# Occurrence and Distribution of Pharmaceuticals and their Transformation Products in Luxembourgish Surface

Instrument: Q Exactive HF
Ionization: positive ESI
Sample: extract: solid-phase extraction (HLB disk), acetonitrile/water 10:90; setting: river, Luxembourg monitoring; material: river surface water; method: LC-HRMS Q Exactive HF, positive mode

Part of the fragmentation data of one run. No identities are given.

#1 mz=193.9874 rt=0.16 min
mass/charge	rel. int.
58.0655	388
97.1015	378
135.0444	777
138.1278	761
149.0601	475
152.0713	377
152.1075	397
165.9874	356
166.1232	1000

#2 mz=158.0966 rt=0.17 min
mass/charge	rel. int.
58.0654	16
79.9490	8
88.0760	8
102.0915	28
114.9711	9
115.9703	76
128.9868	7
129.9859	127
130.9821	10
131.9820	8
140.0065	7
144.0016	177
153.9860	8
156.0014	40
158.0968	1000

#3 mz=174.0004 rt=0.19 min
mass/charge	rel. int.
116.9664	153
117.9663	54
130.9821	89
131.9535	68
131.9818	85
132.0811	52
145.9972	81
157.9971	44
159.0135	142
159.9851	122
160.0140	1000

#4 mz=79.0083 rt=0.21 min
mass/charge	rel. int.
61.0109	338
62.0187	85
63.9979	1000

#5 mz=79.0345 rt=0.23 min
mass/charge	rel. int.
61.0109	339
62.0187	81
63.9979	1000

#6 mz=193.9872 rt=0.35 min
mass/charge	rel. int.
58.0655	302
73.0249	312
81.0702	389
83.9524	321
86.0968	355
99.8633	339
135.0446	1000
138.1281	728
148.1205	439
149.0601	314
152.1078	518
160.9924	291
165.9865	371
166.1231	639
176.1075	393
176.1155	382
186.9467	375

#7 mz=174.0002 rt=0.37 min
mass/charge	rel. int.
116.9663	143
117.9663	51
130.9820	88
131.9535	68
131.9817	73
132.0810	45
145.9971	71
157.9982	43
159.0134	157
159.9850	109
160.0139	1000

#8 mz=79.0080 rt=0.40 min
mass/charge	rel. int.
61.0109	350
62.0187	87
63.9979	1000

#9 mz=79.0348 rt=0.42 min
mass/charge	rel. int.
61.0109	345
62.0187	81
63.9979	1000

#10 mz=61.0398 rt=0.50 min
mass/charge	rel. int.
61.0109	405
61.0287	272
61.0399	1000
61.0650	271
61.0844	185

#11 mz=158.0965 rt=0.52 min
mass/charge	rel. int.
58.0653	16
79.9490	10
102.0915	27
114.9711	11
115.9702	72
129.9859	131
130.9820	10
141.0004	8
141.9859	9
144.0015	177
156.0015	52
158.0967	1000

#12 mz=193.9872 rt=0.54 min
mass/charge	rel. int.
58.0654	404
63.0356	305
71.0170	272
78.0313	332
124.1123	303
134.1045	283
135.0442	1000
138.0570	274
138.1281	342
147.9692	351
149.0594	313
165.9886	569
166.1229	729

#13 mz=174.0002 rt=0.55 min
mass/charge	rel. int.
116.9663	133
117.9662	57
130.9820	83
131.9534	65
131.9816	70
132.0809	45
145.9971	73
157.9968	41
159.0134	146
159.9849	102
160.0139	1000

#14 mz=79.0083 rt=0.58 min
mass/charge	rel. int.
61.0109	346
62.0187	84
63.9979	1000

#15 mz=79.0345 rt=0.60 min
mass/charge	rel. int.
61.0109	341
62.0187	85
63.9979	1000

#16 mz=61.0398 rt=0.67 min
mass/charge	rel. int.
61.0109	415
61.0287	211
61.0399	1000
61.0651	215
61.0844	170

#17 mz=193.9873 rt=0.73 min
mass/charge	rel. int.
54.9197	276
58.0654	383
59.0504	273
62.9148	313
135.0445	1000
138.1280	476
149.0603	416
152.1073	399
165.9879	393
166.1229	964

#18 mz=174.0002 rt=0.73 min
mass/charge	rel. int.
116.9664	154
117.9664	53
130.9821	88
131.9535	71
131.9818	82
132.0810	52
145.9971	80
157.9971	45
159.0135	148
159.9850	113
160.0140	1000

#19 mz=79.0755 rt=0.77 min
mass/charge	rel. int.
61.0108	356
62.0187	86
63.9979	1000

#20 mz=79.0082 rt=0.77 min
mass/charge	rel. int.
61.0109	334
62.0187	85
63.9979	1000

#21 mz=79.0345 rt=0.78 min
mass/charge	rel. int.
61.0109	339
62.0187	83
63.9979	1000

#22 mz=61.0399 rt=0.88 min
mass/charge	rel. int.
61.0109	364
61.0287	235
61.0399	1000
61.0650	216
61.0844	163

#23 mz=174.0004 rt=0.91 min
mass/charge	rel. int.
116.9664	167
117.9663	59
130.9821	95
131.9535	83
131.9817	83
132.0810	65
145.9971	86
157.9983	43
159.0135	146
159.9849	124
160.0139	1000

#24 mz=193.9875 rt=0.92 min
mass/charge	rel. int.
50.0316	266
117.9827	268
133.1543	273
134.1049	379
135.0442	1000
138.1281	399
148.0758	318
149.0599	332
166.1229	641

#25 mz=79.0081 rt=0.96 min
mass/charge	rel. int.
61.0108	341
62.0187	86
63.9979	1000

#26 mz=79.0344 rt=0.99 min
mass/charge	rel. int.
61.0108	344
62.0186	84
63.9979	1000

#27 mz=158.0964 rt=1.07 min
mass/charge	rel. int.
58.0653	13
79.9489	12
102.0915	34
114.9709	14
115.9702	60
129.9858	133
130.9818	13
141.9856	8
144.0014	193
144.9977	9
153.9857	12
156.0015	48
158.0966	1000

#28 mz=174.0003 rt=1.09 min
mass/charge	rel. int.
116.9663	137
117.9663	52
130.9820	89
131.9535	63
131.9816	72
132.0809	40
145.9970	71
157.9970	45
159.0134	145
159.9850	127
160.0140	1000

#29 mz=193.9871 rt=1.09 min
mass/charge	rel. int.
55.0546	431
58.0654	524
66.9741	286
97.1011	322
135.0443	1000
138.1282	542
149.0603	388
152.1070	575
165.9855	294
166.1228	385

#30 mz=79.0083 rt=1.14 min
mass/charge	rel. int.
61.0109	342
62.0187	84
63.9979	1000

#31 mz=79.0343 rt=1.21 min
mass/charge	rel. int.
61.0108	344
62.0187	83
63.9979	1000

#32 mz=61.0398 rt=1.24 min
mass/charge	rel. int.
61.0109	391
61.0287	262
61.0399	1000
61.0650	229
61.0844	183

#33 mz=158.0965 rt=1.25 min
mass/charge	rel. int.
58.0653	14
79.9490	8
102.0915	22
114.9710	11
115.9702	60
129.9859	130
130.9821	9
144.0015	163
153.9859	10
156.0014	44
158.0967	1000

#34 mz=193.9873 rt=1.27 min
mass/charge	rel. int.
54.0012	381
58.0653	481
85.8775	482
97.1016	429
121.1022	501
135.0446	1000
136.0842	342
148.1203	466
149.0601	424
152.1075	561
162.0558	479
166.1230	784
176.1155	502

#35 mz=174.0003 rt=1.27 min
mass/charge	rel. int.
116.9663	149
117.9663	48
130.9820	92
131.9535	77
131.9817	74
132.0810	44
145.9970	73
157.9970	46
159.0134	134
159.9850	128
160.0139	1000

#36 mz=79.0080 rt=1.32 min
mass/charge	rel. int.
61.0108	344
62.0186	84
63.9979	1000

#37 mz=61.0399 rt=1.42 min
mass/charge	rel. int.
61.0109	372
61.0287	224
61.0399	1000
61.0650	179
61.0844	168

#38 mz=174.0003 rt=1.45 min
mass/charge	rel. int.
116.9664	154
117.9663	51
130.9821	97
131.9535	77
131.9817	69
132.0810	47
145.9971	81
157.9969	46
159.0134	151
159.9850	131
160.0139	1000

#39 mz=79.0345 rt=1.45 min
mass/charge	rel. int.
61.0108	340
62.0187	82
63.9979	1000

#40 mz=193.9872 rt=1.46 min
mass/charge	rel. int.
54.9400	513
58.0654	464
82.1009	436
89.9401	650
97.8736	466
135.0440	1000
145.9270	493
149.0600	724
165.9872	453
166.1230	907
176.1075	636
191.0012	503

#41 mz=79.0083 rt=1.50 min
mass/charge	rel. int.
61.0109	336
62.0187	86
63.9979	1000

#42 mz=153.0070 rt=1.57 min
mass/charge	rel. int.
70.9798	41
84.9598	1000
88.9904	82
102.9704	141
103.0060	109
107.0010	118
116.9860	45
121.0166	665
139.0272	153

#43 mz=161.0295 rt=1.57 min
mass/charge	rel. int.
103.0242	50
105.0035	64
119.0304	26
121.0347	29
131.0191	27
133.0347	638
133.0648	31
147.0144	31
147.0252	81
147.0504	43
151.0454	270
161.0297	1000

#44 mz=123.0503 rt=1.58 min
mass/charge	rel. int.
68.9823	335
72.9373	42
81.0700	87
86.9929	816
105.0035	1000

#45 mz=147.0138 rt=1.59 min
mass/charge	rel. int.
56.9651	72
84.9599	1000
102.9704	162
105.0035	44
119.0016	151
120.9810	41
137.0120	575

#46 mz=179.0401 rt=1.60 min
mass/charge	rel. int.
84.9598	114
119.0015	43
119.0191	100
132.9984	40
137.0119	306
146.9963	154
155.0224	159
161.0297	91
165.0068	1000

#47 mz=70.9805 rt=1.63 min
mass/charge	rel. int.
56.9651	1000
70.9806	319

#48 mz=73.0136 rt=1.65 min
mass/charge	rel. int.
53.0389	41
55.0545	1000
58.0416	40
58.9611	61
58.9981	69

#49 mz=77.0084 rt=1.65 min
mass/charge	rel. int.
56.9651	100
58.9611	224
58.9981	1000
77.0085	796

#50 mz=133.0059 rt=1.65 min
mass/charge	rel. int.
68.9823	1000
73.0135	53
86.9929	632
91.0242	43
101.0086	329
104.9081	44
105.0035	277
119.0192	711

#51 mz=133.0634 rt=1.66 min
mass/charge	rel. int.
68.9823	234
86.9928	516
91.0242	88
101.0085	106
104.9080	81
105.0034	1000
119.0191	842
123.0140	197

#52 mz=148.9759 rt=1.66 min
mass/charge	rel. int.
54.9625	231
60.0314	261
78.8739	240
80.0686	231
84.9598	1000
120.9988	349
121.0284	880
139.0094	509
142.1289	285

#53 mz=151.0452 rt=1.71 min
mass/charge	rel. int.
68.9823	200
86.9928	157
101.0085	444
105.0034	60
119.0190	1000
137.0296	108

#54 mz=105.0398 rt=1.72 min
mass/charge	rel. int.
68.9823	1000
70.9979	62
86.9929	859

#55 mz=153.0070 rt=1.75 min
mass/charge	rel. int.
70.9798	51
84.9598	1000
88.9527	45
88.9904	48
102.9704	70
103.0060	111
116.9860	55
121.0166	319
139.0272	41

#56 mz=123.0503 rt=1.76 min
mass/charge	rel. int.
68.9823	510
86.9929	1000
105.0035	812

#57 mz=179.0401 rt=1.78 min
mass/charge	rel. int.
84.9599	57
105.0035	62
119.0192	226
132.9984	86
137.0120	336
137.0297	63
146.9964	123
151.0090	91
155.0225	178
161.0298	91
165.0069	1000

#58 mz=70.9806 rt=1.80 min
mass/charge	rel. int.
56.9651	1000
70.9806	344

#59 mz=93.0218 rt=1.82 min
mass/charge	rel. int.
56.9651	1000
60.9956	72
64.9549	76
79.0060	115
91.0544	130

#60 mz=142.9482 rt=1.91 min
mass/charge	rel. int.
124.9377	1000
125.0711	44
128.0622	283
142.9483	760

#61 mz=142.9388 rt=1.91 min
mass/charge	rel. int.
124.9377	1000
125.0711	54
128.0621	257
142.9387	226

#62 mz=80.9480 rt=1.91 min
mass/charge	rel. int.
53.0389	46
63.0066	361
64.0145	84
65.9937	1000
79.0543	200
80.9480	117

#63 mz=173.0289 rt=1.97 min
mass/charge	rel. int.
101.0599	56
111.0443	115
116.9664	58
129.0548	42
130.9821	99
144.9977	89
155.0705	114
156.9978	56
159.0134	1000

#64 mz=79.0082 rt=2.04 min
mass/charge	rel. int.
61.0109	336
62.0187	82
63.9979	1000

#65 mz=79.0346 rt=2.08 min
mass/charge	rel. int.
61.0109	348
62.0187	86
63.9979	1000

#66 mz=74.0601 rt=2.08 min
mass/charge	rel. int.
56.0498	1000
74.0603	635

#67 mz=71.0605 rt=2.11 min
mass/charge	rel. int.
54.0341	731
71.0605	1000

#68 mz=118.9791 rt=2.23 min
mass/charge	rel. int.
72.9372	52
73.0843	55
90.9479	85
91.0544	1000
101.1156	196
104.9636	112
105.0034	58
117.0702	48

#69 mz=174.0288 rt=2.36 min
mass/charge	rel. int.
116.9663	169
117.9663	59
130.9820	92
131.9535	81
131.9817	90
132.0810	70
145.9970	82
156.1385	67
157.9970	49
159.0134	153
159.9849	119
160.0136	1000

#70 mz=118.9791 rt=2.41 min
mass/charge	rel. int.
56.9425	43
72.9372	54
90.9479	92
91.0544	1000
104.9635	124
105.0035	49
117.0702	45

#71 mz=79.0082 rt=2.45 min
mass/charge	rel. int.
61.0109	340
62.0187	86
63.9979	1000

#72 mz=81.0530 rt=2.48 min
mass/charge	rel. int.
53.0389	23
63.0067	159
64.0145	41
65.9938	463
79.0544	100
81.0530	1000

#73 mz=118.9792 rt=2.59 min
mass/charge	rel. int.
72.9373	51
90.9479	79
91.0544	1000
104.9636	93
105.0035	47

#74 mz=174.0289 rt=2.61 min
mass/charge	rel. int.
58.0654	48
116.9664	167
117.9663	60
130.9820	109
131.9535	83
131.9816	77
132.0809	67
145.9970	77
156.1386	114
157.9971	52
159.0134	156
159.9849	138
160.0135	1000
